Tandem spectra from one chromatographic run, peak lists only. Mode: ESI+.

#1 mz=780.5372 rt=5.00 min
{"mz": [780.548, 731.684, 723.491, 722.484, 721.473, 717.305, 713.584, 597.492, 454.244, 343.224, 321.933, 185.074, 184.072, 171.142, 158.963, 146.972, 114.960, 111.020],
 "y": [285, 28, 34, 29, 77, 28, 28, 88, 34, 35, 30, 57, 999, 38, 31, 55, 35, 34]}

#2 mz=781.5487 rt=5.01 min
{"mz": [781.553, 721.474, 639.571, 597.484, 575.530, 345.240, 270.975, 185.077, 184.073, 146.977],
 "y": [124, 30, 22, 71, 21, 26, 20, 68, 999, 20]}

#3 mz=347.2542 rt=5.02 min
{"mz": [347.258, 328.149, 283.845, 251.937, 189.019, 186.042, 143.974, 113.099, 80.949],
 "y": [999, 52, 83, 83, 68, 55, 78, 68, 78]}

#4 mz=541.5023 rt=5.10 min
{"mz": [541.502, 526.996, 509.319, 506.279, 475.724, 425.295, 390.188, 370.222, 365.103, 301.147, 293.257, 277.146, 273.181, 221.125, 170.991, 161.131, 158.959, 139.110],
 "y": [999, 75, 64, 79, 75, 68, 116, 77, 72, 86, 75, 90, 75, 123, 81, 72, 68, 77]}

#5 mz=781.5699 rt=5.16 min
{"mz": [781.563, 721.481, 597.483, 185.076, 184.073, 146.982],
 "y": [55, 28, 29, 80, 999, 22]}

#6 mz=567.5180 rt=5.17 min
{"mz": [567.518, 565.574, 565.448, 550.506, 549.503, 534.307, 526.334, 509.312, 373.211, 329.342, 329.287, 329.166, 310.307, 297.228, 284.289, 282.280, 221.142, 140.072],
 "y": [999, 145, 80, 112, 115, 67, 75, 64, 119, 78, 67, 98, 140, 64, 78, 130, 71, 117]}

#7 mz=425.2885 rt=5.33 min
{"mz": [425.288, 423.227, 417.874, 405.332, 388.343, 387.329, 370.318, 367.184, 365.142, 311.911, 296.860, 248.820, 207.173, 203.185, 177.157, 157.087, 137.098, 136.950],
 "y": [999, 75, 55, 50, 138, 72, 75, 72, 94, 48, 70, 68, 66, 92, 68, 88, 81, 70]}

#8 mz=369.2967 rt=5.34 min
{"mz": [369.298, 352.108, 335.194, 325.001, 324.321, 323.999, 307.149, 201.000, 184.780, 96.089],
 "y": [999, 52, 65, 34, 38, 40, 45, 68, 54, 59]}

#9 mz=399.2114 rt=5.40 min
{"mz": [399.210, 397.127, 380.315, 379.311, 368.258, 363.298, 363.187, 321.304, 249.216, 244.079, 243.075, 237.110, 230.878, 221.228, 207.178, 202.896, 157.082, 80.948],
 "y": [999, 80, 80, 91, 106, 93, 109, 96, 88, 96, 93, 106, 112, 112, 104, 96, 112, 171]}

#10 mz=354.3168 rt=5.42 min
{"mz": [349.308, 332.302, 331.301, 313.290, 295.282, 258.108, 197.172, 147.081, 131.086, 127.094, 121.066, 117.070, 113.078, 111.114, 93.034, 83.087, 77.005, 75.027],
 "y": [84, 488, 999, 380, 131, 84, 76, 126, 84, 97, 79, 228, 249, 100, 129, 212, 205, 123]}

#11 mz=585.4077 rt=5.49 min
{"mz": [585.414, 583.308, 583.267, 536.381, 505.293, 445.874, 388.132, 377.348, 362.239, 361.231, 335.740, 330.167, 299.135, 269.935, 235.061, 219.207, 219.138, 198.117],
 "y": [617, 155, 107, 79, 79, 84, 71, 84, 326, 999, 73, 71, 79, 67, 69, 71, 77, 92]}

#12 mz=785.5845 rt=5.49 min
{"mz": [785.588, 782.580, 781.554, 186.079, 185.076, 184.073],
 "y": [165, 30, 29, 20, 54, 999]}

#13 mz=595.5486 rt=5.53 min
{"mz": [595.547, 593.481, 593.366, 592.476, 592.102, 577.542, 559.992, 552.969, 513.434, 503.282, 373.195, 325.255, 301.041, 231.092, 157.072, 130.076, 125.090, 124.088],
 "y": [999, 145, 279, 114, 141, 200, 145, 138, 117, 121, 152, 117, 131, 114, 117, 148, 117, 131]}

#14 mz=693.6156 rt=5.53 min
{"mz": [693.617, 691.517, 677.595, 676.634, 676.603, 675.602, 659.252, 647.387, 579.357, 551.770, 439.313, 439.227, 425.351, 411.180, 385.001, 361.234, 353.266, 208.888],
 "y": [999, 59, 128, 107, 90, 119, 61, 69, 71, 65, 67, 55, 55, 78, 78, 61, 55, 55]}

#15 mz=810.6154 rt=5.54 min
{"mz": [808.593, 808.490, 807.564, 806.570, 748.493, 747.497, 708.353, 626.149, 624.497, 623.512, 616.248, 602.521, 490.356, 396.169, 184.073, 146.982, 125.000, 95.086],
 "y": [125, 39, 130, 181, 95, 52, 41, 31, 77, 52, 29, 47, 31, 29, 999, 37, 34, 31]}

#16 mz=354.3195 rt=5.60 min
{"mz": [354.319, 352.794, 336.290, 333.310, 331.305, 314.330, 314.292, 313.288, 295.286, 267.251, 233.187, 219.214, 191.131, 184.885, 149.079, 113.079, 77.007, 75.026],
 "y": [563, 134, 128, 131, 999, 110, 174, 375, 231, 116, 113, 113, 107, 116, 119, 286, 320, 210]}

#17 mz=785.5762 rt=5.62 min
{"mz": [785.588, 782.562, 185.076, 184.073],
 "y": [166, 40, 68, 999]}

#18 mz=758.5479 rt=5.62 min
{"mz": [363.289, 185.076, 184.073, 86.098],
 "y": [21, 87, 999, 21]}

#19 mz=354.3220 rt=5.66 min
{"mz": [354.319, 349.315, 333.299, 332.304, 331.304, 326.915, 313.292, 295.284, 229.196, 227.200, 213.154, 205.121, 131.089, 129.077, 125.136, 117.078, 100.969, 77.006],
 "y": [751, 258, 124, 173, 999, 82, 557, 107, 84, 82, 67, 64, 146, 142, 67, 84, 67, 164]}

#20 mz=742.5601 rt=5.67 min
{"mz": [678.224, 675.631, 631.440, 579.037, 561.483, 556.889, 539.990, 536.183, 535.117, 503.121, 409.753, 408.745, 367.203, 237.102, 184.959, 184.073, 162.135, 146.097],
 "y": [121, 90, 82, 82, 95, 74, 74, 87, 92, 100, 127, 97, 105, 84, 84, 999, 74, 105]}

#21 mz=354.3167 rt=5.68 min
{"mz": [350.312, 332.300, 331.304, 330.179, 313.292, 296.284, 291.955, 272.238, 238.204, 223.093, 196.068, 169.138, 147.084, 147.061, 131.086, 101.043, 99.061, 75.027],
 "y": [73, 164, 999, 75, 176, 171, 78, 80, 73, 143, 91, 75, 67, 83, 197, 197, 70, 176]}

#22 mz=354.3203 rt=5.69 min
{"mz": [354.323, 350.312, 332.305, 331.305, 331.271, 314.294, 313.293, 295.284, 185.136, 148.094, 132.090, 131.088, 129.073, 117.073, 113.080, 89.039, 77.005, 75.027],
 "y": [541, 110, 264, 999, 179, 86, 943, 122, 105, 122, 147, 338, 103, 118, 127, 98, 127, 245]}

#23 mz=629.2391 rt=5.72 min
{"mz": [629.235, 591.597, 544.031, 515.894, 508.186, 503.407, 497.365, 389.979, 366.021, 343.105, 331.102, 309.049, 299.061, 297.969, 265.068, 210.115, 208.887, 139.036],
 "y": [229, 98, 90, 87, 85, 118, 118, 116, 87, 326, 999, 85, 85, 92, 87, 105, 95, 87]}

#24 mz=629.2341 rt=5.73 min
{"mz": [629.237, 570.366, 446.150, 445.120, 373.237, 372.100, 371.101, 355.074, 343.103, 331.102, 321.207, 300.059, 299.061, 267.003, 234.045, 223.061, 149.049, 80.949],
 "y": [599, 200, 196, 208, 248, 328, 851, 436, 312, 999, 184, 332, 288, 196, 176, 224, 224, 228]}

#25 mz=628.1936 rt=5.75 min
{"mz": [445.117, 429.087, 373.094, 372.107, 371.102, 359.028, 357.065, 356.070, 355.068, 331.102, 299.061, 297.083, 285.009, 281.048, 266.997, 225.042, 224.065, 223.064],
 "y": [181, 112, 146, 265, 855, 156, 261, 355, 999, 148, 180, 303, 334, 223, 125, 123, 126, 950]}

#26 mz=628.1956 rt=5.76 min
{"mz": [625.029, 445.121, 429.087, 373.099, 372.098, 371.100, 359.028, 357.068, 356.069, 355.070, 331.104, 299.059, 285.004, 282.048, 281.052, 266.997, 225.043, 223.066],
 "y": [139, 330, 207, 180, 456, 823, 122, 177, 381, 999, 420, 260, 294, 122, 350, 230, 175, 405]}

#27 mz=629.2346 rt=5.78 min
{"mz": [629.235, 627.423, 627.338, 459.386, 402.952, 372.111, 371.102, 359.033, 356.068, 355.071, 344.101, 343.101, 332.107, 331.103, 299.111, 299.063, 281.052, 223.065],
 "y": [564, 59, 30, 37, 28, 48, 72, 46, 35, 74, 64, 409, 151, 999, 60, 32, 45, 45]}

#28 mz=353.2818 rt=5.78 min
{"mz": [351.177, 349.305, 332.309, 331.306, 316.686, 314.301, 313.290, 308.902, 295.140, 294.264, 251.238, 227.223, 227.124, 135.084, 131.086, 99.065, 95.019, 77.011],
 "y": [127, 201, 209, 999, 164, 179, 477, 186, 238, 224, 216, 328, 283, 238, 455, 179, 358, 268]}

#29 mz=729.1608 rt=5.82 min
{"mz": [725.366, 695.142, 694.140, 693.139, 691.172, 685.422, 675.385, 672.065, 658.901, 635.969, 613.336, 497.021, 392.294, 355.147, 337.271, 283.192, 196.105, 184.074],
 "y": [70, 83, 218, 208, 72, 72, 97, 72, 74, 83, 70, 93, 79, 78, 206, 81, 78, 999]}

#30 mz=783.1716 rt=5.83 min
{"mz": [783.169, 781.555, 780.548, 597.469, 185.077, 184.073],
 "y": [35, 33, 54, 21, 74, 999]}

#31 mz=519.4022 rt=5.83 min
{"mz": [519.410, 517.424, 516.019, 503.418, 501.315, 408.742, 353.229, 350.054, 303.231, 291.080, 279.231, 252.044, 243.031, 240.159, 239.161, 223.157, 188.078, 162.907],
 "y": [528, 173, 129, 222, 123, 120, 123, 106, 123, 156, 129, 113, 103, 103, 999, 139, 110, 100]}

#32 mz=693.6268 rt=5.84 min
{"mz": [691.418, 677.622, 676.596, 675.599, 655.179, 652.215, 651.215, 651.012, 491.390, 379.206, 344.110, 334.972, 333.304, 311.301, 307.183, 258.814, 235.945, 223.144],
 "y": [441, 488, 999, 906, 592, 616, 604, 395, 558, 383, 500, 767, 476, 441, 407, 395, 395, 488]}

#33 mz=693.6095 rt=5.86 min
{"mz": [693.609, 691.490, 677.606, 676.598, 675.604, 675.301, 673.172, 641.204, 631.516, 598.377, 558.343, 525.914, 439.317, 416.168, 351.197, 344.107, 340.030, 299.140],
 "y": [999, 89, 39, 95, 116, 31, 38, 33, 41, 34, 31, 41, 35, 29, 34, 29, 37, 74]}

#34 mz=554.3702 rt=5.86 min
{"mz": [554.367, 552.792, 552.639, 551.629, 551.280, 550.635, 510.481, 419.233, 413.269, 386.750, 385.984, 383.138, 305.982, 298.084, 245.925, 183.139, 123.040, 107.969],
 "y": [514, 98, 304, 999, 98, 181, 95, 134, 95, 92, 106, 106, 112, 106, 126, 117, 95, 109]}

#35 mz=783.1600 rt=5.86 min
{"mz": [783.150, 781.554, 780.550, 185.076, 184.073],
 "y": [27, 59, 70, 62, 999]}

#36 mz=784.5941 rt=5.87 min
{"mz": [784.587, 782.570, 781.547, 780.552, 185.075, 184.074],
 "y": [561, 32, 27, 41, 58, 999]}

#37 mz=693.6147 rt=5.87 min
{"mz": [693.615, 691.244, 678.594, 677.600, 676.608, 675.601, 673.531, 624.426, 575.693, 571.412, 511.116, 465.722, 440.326, 437.002, 378.259, 332.106, 300.809, 271.983],
 "y": [999, 36, 76, 46, 153, 129, 32, 32, 43, 35, 31, 44, 41, 33, 33, 33, 40, 31]}

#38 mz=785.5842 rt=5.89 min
{"mz": [785.588, 185.078, 184.073],
 "y": [183, 57, 999]}

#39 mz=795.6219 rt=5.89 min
{"mz": [793.632, 792.590, 791.587, 753.874, 722.426, 713.380, 655.574, 594.294, 544.622, 520.465, 309.940, 244.849, 196.864, 193.115, 185.080, 184.072, 183.819, 174.947],
 "y": [24, 57, 39, 56, 30, 25, 33, 23, 24, 23, 24, 29, 28, 25, 30, 999, 23, 22]}

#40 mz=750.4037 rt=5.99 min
{"mz": [747.590, 733.129, 712.379, 711.376, 710.388, 709.383, 639.451, 615.416, 606.543, 579.300, 524.006, 515.434, 463.117, 363.292, 361.281, 325.220, 196.864, 184.072],
 "y": [85, 102, 191, 430, 481, 999, 82, 150, 102, 92, 106, 92, 126, 278, 152, 82, 82, 498]}

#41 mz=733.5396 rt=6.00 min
{"mz": [733.545, 731.603, 719.878, 713.150, 611.839, 590.561, 566.439, 565.313, 530.525, 486.105, 460.743, 455.427, 392.848, 270.976, 233.059, 185.075, 184.073, 82.945],
 "y": [133, 238, 69, 42, 54, 78, 53, 45, 42, 70, 45, 54, 48, 48, 45, 125, 999, 66]}

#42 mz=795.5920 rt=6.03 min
{"mz": [795.589, 793.587, 791.569, 735.508, 611.508, 608.520, 586.533, 581.738, 467.116, 399.219, 316.780, 299.114, 288.801, 186.237, 185.077, 184.073, 182.926, 146.978],
 "y": [117, 36, 25, 26, 58, 29, 23, 24, 26, 22, 23, 23, 37, 27, 119, 999, 27, 44]}

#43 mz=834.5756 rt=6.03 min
{"mz": [832.582, 775.490, 774.490, 773.509, 719.298, 651.538, 650.514, 649.514, 629.552, 529.460, 437.194, 422.961, 382.762, 303.114, 185.078, 184.073, 146.983, 124.998],
 "y": [914, 50, 60, 176, 77, 72, 121, 127, 51, 51, 47, 62, 46, 69, 85, 999, 55, 133]}

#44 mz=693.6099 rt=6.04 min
{"mz": [693.616, 691.465, 690.511, 677.710, 677.602, 676.605, 675.587, 656.997, 625.192, 574.356, 440.314, 439.313, 435.342, 402.896, 315.814, 298.975, 236.050, 205.082],
 "y": [999, 38, 35, 33, 53, 150, 92, 36, 36, 36, 46, 98, 45, 35, 41, 42, 34, 32]}

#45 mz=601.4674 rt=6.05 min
{"mz": [601.468, 599.480, 599.299, 570.087, 558.115, 519.287, 404.151, 402.345, 382.866, 369.997, 344.965, 288.831, 283.076, 274.108, 267.018, 228.998, 210.892, 132.986],
 "y": [999, 189, 98, 125, 89, 82, 95, 86, 82, 95, 125, 101, 119, 140, 92, 98, 137, 86]}

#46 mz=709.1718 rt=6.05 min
{"mz": [709.162, 707.491, 707.170, 706.555, 581.497, 535.727, 501.994, 490.867, 468.722, 461.732, 461.659, 454.933, 307.875, 300.078, 277.198, 196.867, 192.907, 140.060],
 "y": [714, 63, 999, 63, 51, 51, 58, 60, 65, 51, 61, 61, 52, 60, 65, 76, 72, 56]}

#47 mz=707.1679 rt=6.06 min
{"mz": [707.170, 705.539, 563.538, 539.145, 445.117, 431.088, 373.094, 372.103, 371.109, 361.028, 358.068, 357.068, 355.065, 343.017, 301.063, 300.065, 266.999, 225.053],
 "y": [999, 18, 16, 16, 13, 34, 37, 27, 19, 19, 18, 41, 29, 16, 19, 16, 17, 15]}

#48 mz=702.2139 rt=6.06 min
{"mz": [448.116, 445.118, 430.086, 429.089, 372.100, 371.102, 359.032, 357.075, 356.068, 355.070, 341.020, 299.056, 297.084, 285.007, 281.047, 266.998, 223.063, 207.030],
 "y": [191, 305, 248, 327, 560, 959, 550, 258, 313, 999, 225, 262, 215, 349, 250, 311, 837, 169]}

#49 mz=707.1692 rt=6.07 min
{"mz": [707.169, 705.534, 448.110, 447.118, 445.117, 431.087, 430.097, 374.100, 373.098, 372.097, 371.102, 357.064, 356.067, 355.080, 341.028, 299.063, 281.050, 223.061],
 "y": [999, 10, 14, 13, 11, 31, 15, 10, 35, 13, 31, 16, 9, 11, 14, 18, 11, 19]}

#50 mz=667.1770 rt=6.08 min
{"mz": [665.431, 431.083, 430.077, 429.087, 402.981, 360.028, 359.025, 355.074, 343.778, 341.015, 281.054, 266.998, 239.092, 207.029, 149.044, 148.068, 147.066, 90.979],
 "y": [224, 208, 140, 999, 140, 253, 457, 214, 159, 376, 169, 162, 143, 201, 208, 169, 162, 156]}

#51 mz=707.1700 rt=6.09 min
{"mz": [707.169, 703.602, 447.117, 446.117, 375.101, 374.102, 373.094, 372.106, 371.098, 356.073, 355.067, 301.062, 297.080, 287.003, 268.997, 226.048, 224.067, 185.065],
 "y": [999, 16, 22, 13, 13, 29, 31, 26, 20, 23, 19, 18, 15, 15, 14, 24, 15, 14]}

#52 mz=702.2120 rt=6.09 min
{"mz": [663.448, 644.013, 447.121, 446.133, 445.124, 430.099, 429.088, 372.101, 371.103, 357.068, 356.068, 355.069, 299.063, 297.089, 281.052, 266.998, 223.063, 147.064],
 "y": [124, 134, 152, 168, 181, 261, 321, 357, 718, 144, 373, 999, 279, 142, 165, 122, 303, 134]}

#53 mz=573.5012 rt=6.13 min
{"mz": [573.495, 571.283, 533.745, 517.465, 495.895, 401.847, 371.892, 369.795, 365.023, 358.280, 357.205, 275.939, 239.034, 231.099, 224.987, 223.149, 218.919, 205.062],
 "y": [999, 81, 98, 103, 71, 98, 81, 106, 76, 86, 71, 103, 96, 81, 93, 98, 139, 71]}

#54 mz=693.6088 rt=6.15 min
{"mz": [693.615, 690.536, 676.606, 675.600, 651.412, 650.854, 559.513, 526.193, 508.957, 465.394, 440.327, 439.318, 340.757, 305.241, 304.050, 298.858, 188.014, 165.927],
 "y": [999, 30, 71, 181, 39, 30, 80, 38, 44, 50, 53, 62, 38, 32, 41, 33, 30, 36]}

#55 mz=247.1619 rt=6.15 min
{"mz": [247.162, 191.028, 189.055, 166.117, 148.088, 125.089, 124.088, 90.983],
 "y": [218, 47, 49, 41, 161, 82, 999, 59]}

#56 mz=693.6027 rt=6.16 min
{"mz": [677.599, 676.612, 675.592, 660.483, 606.993, 601.470, 552.795, 546.196, 476.662, 443.308, 440.317, 439.314, 402.741, 374.980, 323.168, 296.111, 264.851, 193.083],
 "y": [477, 999, 801, 288, 315, 360, 279, 360, 297, 297, 432, 333, 270, 315, 477, 279, 297, 288]}

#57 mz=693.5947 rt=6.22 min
{"mz": [677.590, 675.606, 632.666, 526.718, 525.060, 488.447, 478.388, 447.315, 439.328, 403.201, 397.169, 377.942, 313.028, 311.294, 196.861, 185.078, 175.109, 169.045],
 "y": [732, 999, 649, 616, 466, 500, 649, 483, 416, 500, 516, 549, 416, 549, 566, 450, 533, 533]}

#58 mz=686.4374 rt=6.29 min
{"mz": [682.339, 646.518, 559.948, 559.610, 557.126, 489.040, 471.813, 464.766, 458.833, 446.119, 412.211, 346.946, 316.874, 259.010, 254.995, 206.037, 150.066, 87.045],
 "y": [999, 870, 592, 555, 555, 518, 573, 555, 518, 610, 573, 870, 629, 592, 610, 795, 629, 629]}

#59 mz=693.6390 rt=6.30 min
{"mz": [691.522, 677.601, 676.592, 675.600, 659.473, 632.943, 602.410, 515.037, 498.391, 478.233, 439.314, 409.861, 399.757, 383.244, 203.099, 184.072, 107.965, 80.949],
 "y": [493, 428, 999, 895, 415, 402, 441, 389, 545, 441, 493, 428, 389, 480, 519, 882, 441, 817]}

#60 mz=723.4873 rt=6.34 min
{"mz": [721.198, 687.432, 686.434, 685.439, 665.025, 663.457, 609.397, 608.400, 607.392, 551.335, 520.638, 496.272, 495.254, 418.150, 392.292, 356.826, 345.759, 343.096],
 "y": [36, 46, 130, 999, 42, 198, 76, 45, 105, 111, 36, 62, 75, 35, 38, 37, 59, 36]}

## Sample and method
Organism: Homo sapiens
Acquired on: maXis
Preparation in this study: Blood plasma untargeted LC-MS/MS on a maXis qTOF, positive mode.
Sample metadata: clinical group: after antibiotics; time: 000 min after dosing; method: LC-MS/MS positive mode maXis; treatment: probe drugs (omeprazole, dextromethorphan, caffeine, midazolam); material: blood plasma
Title: INN - Drug Metabolism Blood
